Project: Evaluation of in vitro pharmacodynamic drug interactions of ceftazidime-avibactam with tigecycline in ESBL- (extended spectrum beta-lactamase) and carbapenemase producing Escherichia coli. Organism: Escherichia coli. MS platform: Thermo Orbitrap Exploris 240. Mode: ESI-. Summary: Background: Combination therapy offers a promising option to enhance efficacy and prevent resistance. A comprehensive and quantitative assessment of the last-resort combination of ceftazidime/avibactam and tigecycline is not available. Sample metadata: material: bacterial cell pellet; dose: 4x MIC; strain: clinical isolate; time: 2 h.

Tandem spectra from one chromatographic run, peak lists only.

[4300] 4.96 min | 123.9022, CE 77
78.0831:2 111.3640:3 123.9023:100

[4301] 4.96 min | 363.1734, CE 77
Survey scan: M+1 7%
72.0093:12 101.9803:3 153.0656:45 170.0919:100 296.1476:3

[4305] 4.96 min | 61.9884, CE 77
45.9935:7 61.9885:100

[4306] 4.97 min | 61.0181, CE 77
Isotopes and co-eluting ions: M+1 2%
61.0182:100

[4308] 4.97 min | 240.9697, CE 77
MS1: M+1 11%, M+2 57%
53.0306:4 59.0139:100 75.4511:4 76.2765:4 86.8589:5 95.3303:4 147.5952:5 169.5188:5

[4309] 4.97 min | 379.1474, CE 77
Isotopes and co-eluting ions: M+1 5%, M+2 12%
72.0092:10 153.0654:49 170.0921:100 249.7259:5

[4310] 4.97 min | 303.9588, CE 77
72.0093:67 84.0748:13 144.0696:12 153.0661:43 169.9002:23 170.0922:92 170.9068:19 201.0699:14 217.9375:13 267.9809:100 291.3617:14 303.9592:17

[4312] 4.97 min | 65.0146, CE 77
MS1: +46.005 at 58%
43.8773:4 65.0146:100

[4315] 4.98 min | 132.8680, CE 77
57.0803:1 132.8681:100

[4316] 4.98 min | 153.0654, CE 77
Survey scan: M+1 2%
40.5530:16 44.2106:16 49.4164:15 109.0754:79 153.0658:100

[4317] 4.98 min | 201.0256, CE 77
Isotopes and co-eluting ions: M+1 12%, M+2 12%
46.0301:2 59.0139:100 61.9887:3 81.0698:2 104.0596:3 157.0355:6 158.8978:2 201.0266:3

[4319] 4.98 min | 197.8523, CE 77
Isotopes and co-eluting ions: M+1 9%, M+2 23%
45.9935:5 50.9512:5 61.9884:100 197.8546:4
